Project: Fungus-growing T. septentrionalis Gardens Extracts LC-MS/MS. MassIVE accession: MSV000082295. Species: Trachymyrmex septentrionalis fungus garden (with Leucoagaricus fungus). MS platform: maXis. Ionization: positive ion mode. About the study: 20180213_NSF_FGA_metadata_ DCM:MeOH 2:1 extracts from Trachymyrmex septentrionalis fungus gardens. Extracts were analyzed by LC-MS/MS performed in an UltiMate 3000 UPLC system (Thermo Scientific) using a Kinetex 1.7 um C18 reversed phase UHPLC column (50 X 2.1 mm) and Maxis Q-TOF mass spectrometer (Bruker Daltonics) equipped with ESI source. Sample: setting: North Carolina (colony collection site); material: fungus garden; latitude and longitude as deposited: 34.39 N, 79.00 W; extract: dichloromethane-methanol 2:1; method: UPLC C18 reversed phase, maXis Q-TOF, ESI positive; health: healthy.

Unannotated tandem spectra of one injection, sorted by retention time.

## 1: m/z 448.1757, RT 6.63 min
- big peaks: 404.1877 405.1851 448.1725
- mid-size peaks: 107.0582 167.9925 185.1393 218.1245 226.9460 234.1056 243.1254 256.1294 270.1642 324.2150 331.1196 334.2978 384.1090 386.0890 400.2432
- small peaks: 161.9134 179.0133 230.0711 236.0200 247.1068 260.0902 278.0711 322.0887 323.0408 329.7325 352.3519 363.0645 393.9546 395.1502 406.1897 409.0720 421.1013 445.4030

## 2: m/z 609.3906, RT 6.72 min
- big peaks: 95.0860 309.1827 310.1906
- mid-size peaks: 189.1006 199.0587 221.2252 240.1369 248.8045 255.2154 265.1479 274.9907 277.2079 279.1951 303.2396 305.2164 307.0998 311.1404 321.2463 323.1942 324.9351 325.1111 327.9562 329.1573 357.1654 398.1927 403.1206 407.2209 473.0840 489.0923 494.4391 514.2446 524.2313 551.3607 585.1822 586.4333 607.5329

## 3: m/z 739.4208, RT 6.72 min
- big peaks: 739.4279
- mid-size peaks: 221.0277 503.3167
- small peaks: 133.0036 168.8650 193.1532 307.2627 349.2903 352.1014 355.2158 357.1690 366.1206 404.1671 408.7715 409.1492 421.2384 435.2148 437.2423 438.1943 441.0650 442.1165 461.2844 488.2358 532.6761 639.3654 657.3842 658.3802 661.3498 675.0792 705.3094 714.8932 735.4894 736.4614 736.4955 737.3664 737.4567

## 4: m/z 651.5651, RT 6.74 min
- big peaks: 115.0849 133.0835 327.2340 333.2887 351.3002 352.2826 369.3184 370.3170 649.3604 651.5632
- mid-size peaks: 109.0911 111.1184 181.1293 221.2110 238.0991 254.8549 265.2425 272.2470 277.2549 281.2952 283.1651 292.8120 303.1869 306.2986 309.3104 321.2396 323.2058 354.9469 357.9933 364.2196 387.3241 388.3278 509.3741 613.3489 619.4780 649.4629

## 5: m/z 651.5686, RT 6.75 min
- big peaks: 115.0849 237.2187 333.2914 351.2895 352.2846 369.3087 387.3169 651.5637
- mid-size peaks: 109.0975 115.1276 116.0705 116.0882 133.0952 155.0081 171.1102 235.1413 281.2319 283.2350 283.2820 295.1958 305.2989 309.2858 322.1807 334.2935 336.2461 337.2796 353.2797 353.3156 354.9413 358.2691 370.3113 371.3025 397.3402 546.0300 633.5523 649.4461

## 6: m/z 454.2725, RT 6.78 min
- big peaks: 239.1420 240.1439
- mid-size peaks: 105.0673 133.0940 151.1141 161.0947 162.0934 170.1033 183.0042 188.1330 222.0912 238.0951 241.9288 245.0492 313.0447 319.2011 321.2115 339.1609 345.2019 351.1543 355.2198 357.1192 360.2567 370.1313 370.2355 381.1009 393.1886 398.2055 454.2679

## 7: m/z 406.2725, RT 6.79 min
- big peaks: 191.1403 239.1451
- mid-size peaks: 105.0677 161.1039 192.1394 204.0186 214.1041 232.1064 235.1668 240.1436 263.0774 307.0921 311.0775 311.1943
- small peaks: 166.9766 167.9935 175.1100 182.0534 191.1833 193.0642 222.0873 223.1039 224.1067 236.0466 238.1285 239.0931 249.9219 255.1345 280.2983 288.2391 295.2059 309.1261 322.1753 345.1775 360.9080 389.1349

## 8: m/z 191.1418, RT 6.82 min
- big peaks: 161.0924 175.1098 191.1407
- mid-size peaks: 107.0845 115.0515 117.0688 121.0945 124.0025 128.0611 134.0666 135.0485 135.0822 135.1049 136.0865 147.0784 160.1059 163.1646
- small peaks: 105.0590 120.0517 131.0433 132.0576 133.0725 133.0987 148.0855 163.1104 176.1093 189.0450

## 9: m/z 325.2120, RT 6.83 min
- big peaks: 325.2095
- mid-size peaks: 161.0659 179.1009 187.1154 192.0228 237.0758 238.2489 274.1279 298.3089 308.1134 309.1720 323.2191
- small peaks: 129.0625 197.1330

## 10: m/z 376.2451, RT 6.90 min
- big peaks: 264.1265 316.2167 376.2416
- mid-size peaks: 107.0415 110.0566 120.0886 138.1147 163.0330 164.1073 182.1191 204.0972 207.0753 228.1195 249.1727 265.1237 267.0622 275.2392 313.2045 316.1639 318.2657 354.2299 359.2035
- small peaks: 193.0505 229.0249 317.2342 341.1742

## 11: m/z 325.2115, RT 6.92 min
- big peaks: 111.1115 325.2099
- mid-size peaks: 124.9869 185.0521 186.2295 265.3104 284.1530 295.2040

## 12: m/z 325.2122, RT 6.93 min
- big peaks: 325.2098
- mid-size peaks: 121.0643 146.1062 147.1201 159.1142 174.0636 183.0560 186.2169 187.2298 206.1083 231.1557 281.2079 282.2151 299.1397

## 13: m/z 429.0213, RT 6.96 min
- big peaks: 167.9911 262.0331
- mid-size peaks: 133.0627 136.0201 150.0488 217.1661 261.9727 263.0373 311.2806 312.2878 341.1750 359.1917 407.0529
- small peaks: 95.0462 147.8873 152.0556 168.9937 216.0267 234.0356 244.0233 261.7826 298.1251 329.1368 359.2359 360.1822 360.7140 367.1299 414.2989

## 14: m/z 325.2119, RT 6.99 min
- big peaks: 325.2084
- mid-size peaks: 129.0670 133.1008 139.0041 159.0645 159.1145 167.9949 179.1019 186.2175 201.1282 209.1843 245.1762 253.1284 306.2388
- small peaks: 321.1348

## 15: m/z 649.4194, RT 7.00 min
- big peaks: 347.1946
- mid-size peaks: 115.0853 116.0684 348.1952 351.2991
- small peaks: 105.0683 133.0951 178.0367 237.2164 309.2718 310.2850 345.1710 345.2333 347.3061 349.2031 353.2852 369.3045 488.2870

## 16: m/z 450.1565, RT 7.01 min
- big peaks: 135.0796
- mid-size peaks: 107.0462 122.1018 136.0809 144.8837 153.0174 169.0989 199.1067 214.8934 220.0315 233.1154 250.1309 258.2213 261.2182 277.1929 284.1801 316.0767 318.0741 341.2075 359.2527 415.1030 450.1628
- small peaks: 253.0399 260.1203 295.1082 302.0313 374.1705

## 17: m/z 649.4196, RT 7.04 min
- big peaks: 347.1946 348.1976
- mid-size peaks: 115.0835 349.2008 351.3028 369.3127
- small peaks: 283.2638 352.2762 363.1790 370.3113

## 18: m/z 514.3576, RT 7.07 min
- big peaks: 117.0899 118.0896 175.1311 255.1575 331.2047 389.2549 390.2609 429.2852 447.2943 505.3325 511.2043
- mid-size peaks: 115.0656 175.0096 187.1236 221.1051 267.2006 268.1886 273.1729 291.1901 299.0735 313.1939 345.1997 371.2361 371.2590 372.2311 380.2069 381.2071 387.2356 399.1341 419.2273 445.2897 448.2930 484.3593 506.3425 508.3550

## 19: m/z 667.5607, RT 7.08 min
- big peaks: 115.0843 116.0672 351.2969 352.2838 369.3101 622.0267 667.5620
- mid-size peaks: 116.0867 117.0695 133.0928 159.0745 237.2211 306.2766 333.2908 347.1943 353.2884 370.3162 387.3136 623.0281
- small peaks: 105.0649 113.0684 115.1473 121.0994 160.0874 173.1256 193.1949 236.2412 238.2260 310.9946 325.2068 335.2916 388.3199 395.9599 516.7863 652.5007 665.5580

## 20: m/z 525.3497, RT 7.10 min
- big peaks: 525.3474
- small peaks: 115.0728 116.0575 117.0865 118.0696 189.1261 202.9855 225.1085 229.1143 234.1865 247.0491 312.2627 313.1641 313.2076 331.1865 331.2049 349.2000 360.1548 367.1632 387.2241 389.1889 389.2541 390.1842 406.1475 442.8065 493.3363 504.3313 505.3408 522.3341 522.8456 523.2235 523.3386

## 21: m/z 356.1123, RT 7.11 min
- big peaks: 133.0620 189.1233 266.0613 300.0483 356.1118
- mid-size peaks: 100.0615 105.0662 113.0749 131.0535 134.0630 148.0182 149.0273 151.0250 157.0722 157.0974 163.1304 164.1196 167.9946 173.0244 175.1088 190.1262 198.1804 207.0886 208.0856 239.1935 267.0643 279.0659 297.0889 301.1039 302.0405 313.2886 322.1202 323.1235 336.3073
- small peaks: 107.0214 147.0764

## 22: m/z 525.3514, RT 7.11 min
- big peaks: 525.3486
- mid-size peaks: 188.1464 312.1832 333.1302 371.8553 522.3264 522.8344 523.3089
- small peaks: 150.0540 218.0861 221.1857 222.0088 222.0984 235.1615 237.1834 246.1166 251.1754 259.0232 286.0376 330.0866 342.9712 348.6681 369.2079 371.2255 389.2429 446.2973 447.2961 458.1551 459.8094 464.1927 499.1646 505.3401 506.7984 510.3581 523.1882 523.2477

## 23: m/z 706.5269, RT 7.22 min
- big peaks: 95.0893 115.0836 132.0295 133.0867 137.0633 162.0755 180.0838 181.1080 222.1000 343.2224 377.3158 378.3034 395.3235 703.5651 706.5212
- mid-size peaks: 187.0309 204.0830 218.1815 278.1250 286.3103 290.2432 308.2207 311.2811 325.2105 326.9711 378.3488 386.2939 399.3348 411.2570 421.2301 490.9451 563.2495 589.5138 590.4885 604.0910 688.5114

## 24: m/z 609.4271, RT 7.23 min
- big peaks: 307.2051 607.3661 607.7055
- mid-size peaks: 117.9586 147.1143 151.0274 207.1367 208.1243 221.1400 285.2655 293.1798 295.2054 302.1560 305.1842 305.2151 305.2453 307.1269 307.2581 309.1920 359.1158 382.2692 384.7058 410.1399 411.2034 463.2119 477.2828 495.1551 513.3752 547.2344 551.1387 553.5182 564.2922 607.2251 607.5321
- small peaks: 308.2080 376.2083

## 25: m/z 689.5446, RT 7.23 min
- big peaks: 108.0868 115.0832 137.0647 311.2910 377.3088 391.2820 689.5473
- mid-size peaks: 96.0305 133.1044 177.1146 220.9372 238.2250 260.1695 265.1820 277.2090 283.2701 284.1803 311.2615 322.2477 368.2759 372.1192 373.2781 392.3016 411.3465 419.1869 435.2323 493.2499 549.4798 552.4918 555.3611 572.3734 575.4588 576.4786 592.9649 642.4809 652.5378

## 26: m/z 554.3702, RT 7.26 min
- big peaks: 554.3752
- mid-size peaks: 313.1991 447.3018 505.3207
- small peaks: 117.0912 175.1310 256.1592 267.1588 276.1689 281.1588 283.1631 283.2651 293.1689 294.1334 299.1898 306.1472 309.2893 331.1945 371.9962 387.2322 389.2586 390.3251 404.2172 421.2342 427.2347 427.3383 448.3083 449.2345 463.2740 470.3276 487.3043 521.3814 551.3217

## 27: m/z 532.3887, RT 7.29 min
- big peaks: 108.0835 115.0726 117.0875 133.0883 175.1301 177.1139
- mid-size peaks: 134.0889 157.1065 158.1252 191.1350 193.1395 201.0777 201.1693 233.1468 233.1669 233.1847 251.1283 280.9888 283.2550 348.1482 381.8655 412.2875 419.2264 422.1674 429.2944 443.0118 454.2450 481.2679 525.2478 530.3617

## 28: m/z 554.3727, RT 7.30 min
- big peaks: 554.3674
- mid-size peaks: 340.3163 447.2984
- small peaks: 105.0646 165.0856 173.1128 175.1283 178.1250 225.1565 239.1585 250.1745 255.1479 259.2114 283.2665 299.1950 305.1526 308.1984 313.1812 313.2887 324.1798 325.2012 331.2112 342.3172 348.2108 354.3382 366.3303 389.2454 390.2558 417.1528 471.0319 489.2314 497.2811 507.3302 533.1780 551.8717 552.3582

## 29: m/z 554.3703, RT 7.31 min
- big peaks: 554.3688
- small peaks: 115.0735 123.1184 151.1436 175.1316 189.0650 197.1298 215.1348 233.1723 234.1829 257.1942 291.0782 291.1597 311.2837 331.2155 332.2135 333.2007 340.3165 341.3341 354.2306 364.9797 370.1613 387.2256 389.2481 390.2440 447.2989 492.3185 497.2908 498.3046 503.3274 505.3370 506.3235 516.8185 547.5263 551.3681 551.8555

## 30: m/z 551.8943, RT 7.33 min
- big peaks: 100.1131 133.9670 137.0929 161.0426 175.1319 197.1058 203.1381 231.1703 239.1474 257.2318 267.0956 311.2937 313.1924 315.1895 335.3252 340.3216 341.3197 361.0161 363.1476 389.2593 407.3471 407.8290 414.3803 447.3060 448.3045 473.3813 475.1687 494.9910 496.3393 505.3433 507.2814 546.3802 549.4097 550.2440

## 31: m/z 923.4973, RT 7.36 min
- big peaks: 923.4984
- small peaks: 140.0512 177.1133 211.1329 219.2170 259.0653 269.0409 349.0101 351.0043 359.1390 379.8661 401.2358 446.2494 477.9641 530.1456 536.2422 564.4636 575.5147 594.0883 604.8304 622.0132 624.9051 636.7332 644.0119 664.6564 673.3607 709.4255 713.5339 713.9506 797.3522 877.1999 892.7362 902.5098 921.1354 921.4036 921.4926

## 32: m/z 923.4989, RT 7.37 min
- big peaks: 923.4948
- mid-size peaks: 345.0500 349.0039 643.9968 921.9918
- small peaks: 159.0733 183.1510 201.1512 211.1405 304.2831 367.2898 455.1900 482.8506 515.2664 538.9995 579.3073 592.3685 602.9985 633.3047 673.5468 676.3375 696.5338 700.4415 702.3911 703.8429 766.4103 790.1010 802.4188 802.4495 832.4465 848.4332 853.5422 859.4767 882.9453 906.0597 915.6022

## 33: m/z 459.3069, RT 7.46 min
- big peaks: 459.3051
- mid-size peaks: 181.0981 191.1443 295.1990 378.1800 407.7083 457.0057
- small peaks: 133.0623 169.0338 203.1762 220.1509 220.1713 329.1636 351.1646 361.1764 378.3219 379.1743 388.1659 390.1960 398.2187 417.2144 444.2791 457.3477 457.3986

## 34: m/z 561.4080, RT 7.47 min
- big peaks: 117.0901 239.1409 265.1559 343.2025 344.2082 559.3874
- mid-size peaks: 99.0762 104.0565 105.0669 106.0719 115.0724 118.0955 119.8792 150.0206 157.1192 161.1593 173.0928 175.1277 176.1344 211.9522 232.8994 233.0061 233.1725 247.1108 266.1512 267.1407 301.2204 309.1591 320.0466 325.1501 347.2565 385.2945 425.3262 452.2748 464.2727 558.3275

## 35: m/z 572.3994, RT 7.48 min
- big peaks: 117.0911 137.1070 175.1307 233.1717 291.1619 313.2048 324.1633 331.2035 369.3573 389.2519 390.2580 425.3235 429.2824 445.2783 447.2964 448.3051 503.3314 505.3307 506.3296 563.2957 563.3781 569.4717
- mid-size peaks: 97.0519 106.0356 115.0919 124.1170 171.8792 231.1555 255.1314 371.2202 491.1529 506.3929 545.3616 561.3770 564.3630 569.3525

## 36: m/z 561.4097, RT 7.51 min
- big peaks: 99.0796 105.0668 117.0887 157.1204 239.1409 240.1453 343.2007 344.2132 367.2705
- mid-size peaks: 97.0614 101.0592 108.0836 115.0734 118.0753 175.1284 182.9948 193.9684 219.1168 231.1577 233.1731 255.0784 256.2762 267.1581 281.1534 292.2181 307.2040 309.2251 347.2285 363.1308 368.2705 403.1525 425.3065 480.9980 558.3410 559.3363 559.3762

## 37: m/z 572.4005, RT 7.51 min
- big peaks: 117.0891 175.1308 313.1940 331.2103 389.2459 390.2535 447.2915 448.2939 505.3345 506.3447 563.3749
- mid-size peaks: 115.0749 157.1198 176.1320 215.1598 233.1694 255.1562 273.1526 293.1847 309.2261 315.2045 332.2069 368.3511 369.3462 371.1738 371.2393 379.3531 387.2408 445.2810 445.3056 487.3167 503.3179 561.3668 564.3876 569.4425 570.3877

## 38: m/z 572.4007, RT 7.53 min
- big peaks: 115.0716 117.0889 157.1273 175.1327 233.1723 331.2095 371.2368 389.2475 447.2969 448.2968 505.3325 563.3789
- mid-size peaks: 99.0751 117.1093 159.1308 197.1137 239.1344 248.1051 266.1262 305.2415 314.2048 322.2094 328.3192 353.2430 367.2687 368.3488 387.2414 400.2277 429.2829 504.3337 505.2591 506.3396 507.3385 561.3621 565.3920 569.4642

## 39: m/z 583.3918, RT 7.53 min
- big peaks: 583.3896
- mid-size peaks: 117.0877 389.2553 447.2925
- small peaks: 117.1164 141.0639 145.1005 179.1416 198.1227 234.1674 251.0984 259.1643 276.1227 298.3098 310.1469 310.2809 331.2097 333.2456 339.1790 351.2976 369.3080 371.2473 379.3520 389.2026 448.2894 448.3195 449.3039 475.2891 504.1333 505.2587 506.3288 517.2429 526.3733 558.0108 558.0516 563.3777

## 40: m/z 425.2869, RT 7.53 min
- big peaks: 425.2866
- mid-size peaks: 197.0804 200.0684 234.0095 262.0153 342.2942 344.1916 361.2176 362.1920 423.2256
- small peaks: 166.0594 171.0630 195.1469 219.0050 220.1231 227.1004 315.1446 317.9332 333.1295 344.0709 364.2498 379.2122 385.2203 385.2531 397.2009
